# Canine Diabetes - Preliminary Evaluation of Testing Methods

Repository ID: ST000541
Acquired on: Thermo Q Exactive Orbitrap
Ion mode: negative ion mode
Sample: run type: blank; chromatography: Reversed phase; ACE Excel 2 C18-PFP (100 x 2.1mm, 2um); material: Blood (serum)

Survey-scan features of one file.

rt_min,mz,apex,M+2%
10.46,88.9877,3.3e5,-
10.47,449.2755,5.9e5,5
10.54,181.0869,5.2e5,-
10.55,242.1760,3.6e6,1
10.55,168.0301,6.7e5,-
10.59,449.2755,5.9e5,5
10.62,225.1495,8.3e5,1
10.68,335.1247,3.0e6,3
10.70,88.9877,3.7e5,-
10.88,298.1269,2.8e6,2
10.88,483.2685,5.8e5,5
10.88,333.1454,5.5e5,2
10.88,288.0982,5.3e5,33
10.88,303.1347,4.8e5,-
10.88,366.1142,4.1e5,-
10.88,315.1173,3.3e5,-
10.88,156.0666,3.5e7,1
10.88,230.1395,2.1e7,1
10.88,360.0975,4.4e5,-
10.90,91.0032,1.1e7,-
10.95,329.2331,4.7e6,3
10.95,397.2204,3.8e5,3
10.99,229.1443,4.1e5,-
11.01,88.9877,4.1e5,-
11.06,449.2755,3.3e5,-
11.07,329.2331,5.1e6,3
11.07,397.2204,4.2e5,3
11.10,112.9855,8.3e6,1
11.10,190.9284,9.3e5,-
11.10,102.9566,7.0e5,-
11.10,146.9386,5.8e5,-
11.10,180.9730,4.9e5,-
11.11,88.9877,3.2e5,-
11.14,307.1298,9.7e5,2
11.14,190.0509,3.9e5,-
11.18,83.0246,9.1e5,-
11.18,92.0249,3.3e5,-
11.18,288.1451,3.2e5,-
11.19,333.1454,3.6e5,3
11.21,169.0870,1.4e6,1
11.25,213.0152,6.9e5,1
11.38,135.9710,3.2e5,-
11.41,400.0983,4.1e5,-
11.41,322.0826,8.3e5,32
11.41,221.0819,6.8e5,-
11.41,394.0818,6.0e5,-
11.42,332.1114,4.5e6,3
11.42,529.2552,8.5e6,6
11.42,551.2371,3.1e6,7
11.42,300.1006,8.3e5,35
11.42,190.0509,1.4e8,1
11.42,264.1239,9.5e7,2
11.42,147.0451,3.3e6,-
11.42,91.0547,6.8e5,-
11.42,310.1294,4.8e5,-
11.43,590.2478,1.6e6,10
11.43,315.1804,3.9e5,-
11.43,160.8422,4.8e5,-
11.43,162.8390,4.8e5,-
11.44,568.2661,8.8e6,7
11.45,142.0660,1.7e6,-
11.45,186.0561,1.5e6,-
11.45,955.3849,4.7e5,16
11.45,303.1348,1.2e8,2
11.45,229.0617,8.9e7,1
11.45,607.2771,3.1e7,9
11.45,629.2590,6.2e6,8
11.45,339.1115,1.3e6,32
11.45,401.1108,3.6e5,-
11.45,130.0657,3.3e5,-
11.46,349.1401,1.3e6,-
11.47,371.1222,4.4e6,-
11.47,361.0938,7.2e5,-
11.47,433.0929,5.2e5,-
11.47,439.1093,4.1e5,-
11.49,88.9877,3.4e5,-
11.50,174.9560,3.1e6,1
11.50,164.9272,3.4e5,-
11.50,243.1599,4.5e5,-
11.50,242.9432,3.5e5,-
11.57,102.9566,4.8e5,-
11.57,85.0039,5.4e5,-
11.66,329.2331,3.6e6,3
11.66,180.9729,3.4e5,-
12.01,309.1706,3.3e5,-
12.11,293.1757,4.4e6,2
12.17,309.1706,8.0e5,2
12.42,190.9283,8.7e5,-
12.42,146.9385,6.1e5,-
12.51,309.1706,3.2e5,-
12.53,420.2501,3.4e6,4
12.53,410.2213,6.9e5,32
12.53,374.2439,5.8e5,5
12.57,191.1077,4.2e5,-
12.61,239.1288,7.2e5,1
12.68,311.1862,7.1e5,3
12.72,412.9662,3.8e5,-
12.76,293.1757,7.7e6,2
12.76,361.1630,4.9e5,3
12.77,315.2537,7.8e5,3
12.81,163.8973,5.0e5,-
12.86,119.9075,3.3e5,-
12.94,173.9260,4.9e5,-
12.95,315.2537,4.3e6,2
13.13,265.1476,8.5e5,-
13.13,293.1756,6.9e5,-
13.31,194.0820,1.8e6,1
13.54,277.1442,1.2e6,2
13.78,92.0250,3.3e5,-
13.87,231.9314,3.8e5,-
13.89,165.0407,4.3e5,-
13.97,221.1544,7.5e5,-
14.14,134.8946,3.1e6,-
14.20,233.1544,6.9e5,-
14.21,146.9231,9.9e5,-
14.21,148.9186,3.7e5,-
14.29,136.8914,9.9e5,-
14.31,135.8947,3.8e5,-
14.32,239.0672,8.2e5,1
14.44,299.2588,7.4e5,3
14.57,299.2588,5.9e5,-
14.81,239.0593,5.0e5,-
14.96,216.8534,9.6e5,-
15.23,250.1446,1.0e6,1
15.34,107.0441,6.3e5,-
15.34,110.0359,5.8e5,-
15.34,163.0625,5.5e5,-
15.34,121.0519,3.8e5,-
15.34,148.0516,3.7e5,-
15.38,124.0516,5.0e5,-
15.39,131.0363,1.3e6,7
15.39,145.0518,1.3e6,2
15.39,109.0406,1.2e6,-
15.39,107.0361,1.1e6,-
15.39,130.0410,1.0e6,-
15.39,116.0255,9.5e5,-
15.39,120.0566,8.0e5,-
15.39,122.0360,7.4e5,-
15.39,132.0567,6.7e5,-
15.39,136.0515,6.0e5,-
15.39,157.0518,5.7e5,-
15.39,117.0204,5.1e5,-
15.39,118.0409,4.9e5,-
15.39,134.0360,4.8e5,-
15.39,133.0519,4.8e5,-
15.39,159.0675,3.7e5,-
15.39,108.0201,3.2e5,-
15.39,147.0675,3.1e5,-
15.64,90.0093,3.7e5,-
15.64,106.0409,1.1e7,-
15.67,239.0594,5.5e5,-
15.75,256.8461,3.2e5,-
15.76,83.0246,2.3e6,-
15.76,90.0093,5.4e5,-
15.76,104.0252,3.4e5,-
16.13,218.8532,3.4e5,-
16.38,855.5948,1.4e6,-
16.43,90.0093,3.2e5,-
16.50,131.0363,1.1e6,8
16.50,130.0410,9.9e5,7
16.50,120.0566,7.5e5,-
16.50,132.0566,6.1e5,4
16.50,133.0519,4.0e5,-
16.50,118.0409,3.9e5,-
16.50,148.0516,3.8e5,-
16.50,171.0675,3.2e5,-
16.50,159.0675,3.2e5,-
16.68,313.0782,3.6e5,-
16.76,854.5915,2.6e6,-
16.77,184.9157,6.7e5,-
16.79,856.5998,5.4e5,-
16.83,114.9341,2.2e6,-
16.84,116.9285,4.2e7,-
16.84,118.9267,1.1e6,-
16.84,136.8913,9.1e5,-
16.84,118.9326,3.7e5,-
16.87,117.9285,4.8e6,-
16.88,145.9233,7.5e5,-
16.88,101.9335,7.3e5,-
16.89,136.8628,5.0e5,-
16.90,134.8654,1.4e6,-
16.90,831.5950,5.1e5,-
16.90,132.8678,1.4e6,-
16.90,144.9233,6.7e6,-
16.90,100.9333,5.6e6,-
16.90,115.9208,1.1e6,-
16.90,135.9709,7.7e5,-
16.93,192.9286,9.2e5,-
16.94,149.9944,4.4e5,-
16.99,142.9290,3.5e5,-
17.00,830.5916,1.0e6,-
17.00,160.9353,9.9e5,-
17.00,194.9241,3.7e5,-
17.01,109.0405,9.8e5,-
17.01,106.0409,1.7e7,1
17.01,124.0515,8.0e5,-
17.01,136.0515,7.8e5,-
17.01,163.0624,4.6e5,-
17.02,123.0312,8.4e5,-
17.02,131.0362,2.4e7,2
17.02,133.0519,3.7e6,-
17.02,119.0487,2.3e6,3
17.02,99.0197,2.0e6,-
17.02,172.0628,2.0e6,-
17.02,120.0566,1.7e6,3
17.02,149.0467,1.5e6,4
17.02,120.0441,1.2e6,-
17.02,121.0519,7.8e5,-
17.02,147.0675,7.1e5,-
17.02,134.0597,6.9e5,-
17.02,132.0441,6.7e5,-
17.02,197.0580,6.5e5,-
17.02,108.0565,6.1e5,-
17.02,160.0628,5.4e5,-
17.02,109.0280,5.2e5,-
17.02,186.0784,3.7e5,-
17.02,83.0246,2.8e7,-
17.02,92.0250,1.2e7,-
17.02,117.0207,7.8e6,-
17.02,122.0360,6.4e6,1
17.02,110.0358,5.1e6,-
17.02,120.0203,4.6e6,-
17.02,145.0519,4.3e6,1
17.02,107.0361,3.9e6,-
17.02,130.0285,3.2e6,-
17.02,105.0330,2.8e6,-
17.02,144.0441,2.6e6,-
17.02,108.0201,2.5e6,-
17.02,147.0311,2.5e6,5
17.02,170.0471,2.4e6,-
17.02,158.0470,2.2e6,-
17.02,119.0363,1.4e6,-
17.02,161.0468,1.3e6,3
17.02,124.0152,1.2e6,-
17.02,95.0247,1.1e6,-
17.02,184.0627,1.1e6,-
17.02,82.0167,1.0e6,-
17.02,159.0675,9.8e5,-
17.02,146.0472,9.6e5,-
17.02,135.0312,9.1e5,-
17.02,174.0420,9.1e5,-
17.02,133.0155,8.6e5,28
17.02,107.0123,8.6e5,-
17.02,144.0317,7.2e5,-
17.02,158.0600,6.5e5,-
17.02,97.0040,6.2e5,-
17.02,150.0307,5.8e5,-
17.02,188.0576,5.3e5,-
17.02,97.0404,4.5e5,-
17.02,165.0415,4.2e5,-
17.02,96.0325,4.1e5,-
17.02,146.0235,3.7e5,-
17.02,111.0199,3.6e5,-
17.02,186.0421,3.6e5,-
17.02,171.0561,3.6e5,-
17.02,211.0736,3.2e5,-
17.02,135.0438,3.2e5,-
17.02,185.0582,3.2e5,-
17.03,118.0410,5.2e6,-
17.03,141.0207,4.3e6,2
17.03,143.0362,3.1e6,-
17.03,155.0363,3.0e6,-
17.03,157.0518,3.0e6,16
17.03,134.0359,2.2e6,5
17.03,132.0203,2.2e6,9
17.03,156.0315,2.2e6,-
17.03,118.0047,2.0e6,-
17.03,121.0281,1.9e6,-
17.03,142.0159,1.5e6,-
17.03,128.0129,1.3e6,-
17.03,159.0311,1.2e6,-
17.03,182.0471,1.1e6,-
17.03,132.0566,1.0e6,-
17.03,144.0203,1.0e6,-
17.03,146.0359,1.0e6,-
17.03,132.0319,9.7e5,-
17.03,102.0095,9.7e5,-
17.03,168.0316,9.3e5,-
17.03,142.0285,8.1e5,-
17.03,173.0467,7.7e5,-
17.03,145.0155,7.1e5,-
17.03,158.0363,6.7e5,-
17.03,196.0628,5.4e5,-
17.03,129.0207,5.1e5,-
17.03,148.0515,5.1e5,-
17.03,156.0446,5.1e5,-
17.03,171.0674,5.0e5,-
17.03,166.0159,4.8e5,-
17.03,180.0315,4.8e5,-
17.03,121.0406,4.7e5,-
17.03,183.0552,4.6e5,-
17.03,91.0127,4.4e5,-
17.03,171.0312,4.4e5,-
17.03,160.0393,4.2e5,-
17.03,80.0249,4.1e5,-
17.03,94.0043,4.0e5,-
17.03,183.0425,4.0e5,-
17.03,194.0471,4.0e5,-
17.03,185.0469,3.3e5,-
17.03,125.0356,3.3e5,-
17.03,93.0200,3.7e5,-
17.04,167.0362,9.8e5,-
17.04,169.0398,6.6e5,-
17.04,109.0042,4.7e5,-
17.05,116.0254,1.3e7,-
17.05,90.0093,1.0e7,-
17.05,130.0410,4.4e6,-
17.05,103.0174,2.6e6,7
17.05,129.0333,2.3e6,-
17.05,114.0098,2.3e6,-
17.05,91.0297,2.2e6,-
17.05,104.0252,2.2e6,-
17.05,93.0090,2.0e6,-
17.05,119.0251,1.7e6,-
17.05,140.0254,1.7e6,-
17.05,128.0254,1.7e6,-
17.05,142.0409,1.6e6,-
17.05,115.0301,1.4e6,-
17.05,107.0249,1.4e6,-
17.05,169.0519,1.0e6,-
17.05,154.0285,9.7e5,-
17.05,127.0177,9.4e5,-
17.05,80.0011,8.4e5,-
17.05,106.0171,7.5e5,-
17.05,144.0564,7.4e5,-
17.05,168.0441,6.8e5,-
17.05,79.0170,5.9e5,-
17.05,154.0410,5.6e5,-
17.05,165.0205,5.4e5,-
17.05,104.0126,5.4e5,-
17.05,181.0518,5.2e5,-
17.05,143.0487,5.0e5,-
17.05,121.0044,5.0e5,-
17.05,123.0200,4.6e5,-
17.05,156.0566,3.7e5,-
17.06,124.0277,1.2e6,-
17.06,89.0141,6.5e6,-
17.06,117.0331,1.6e6,-
17.06,113.0145,8.3e5,-
17.06,79.0296,8.3e5,-
17.06,88.0063,7.6e5,-
17.06,102.0221,5.3e5,-
17.07,85.0038,4.0e5,-
17.07,78.0218,3.9e5,-
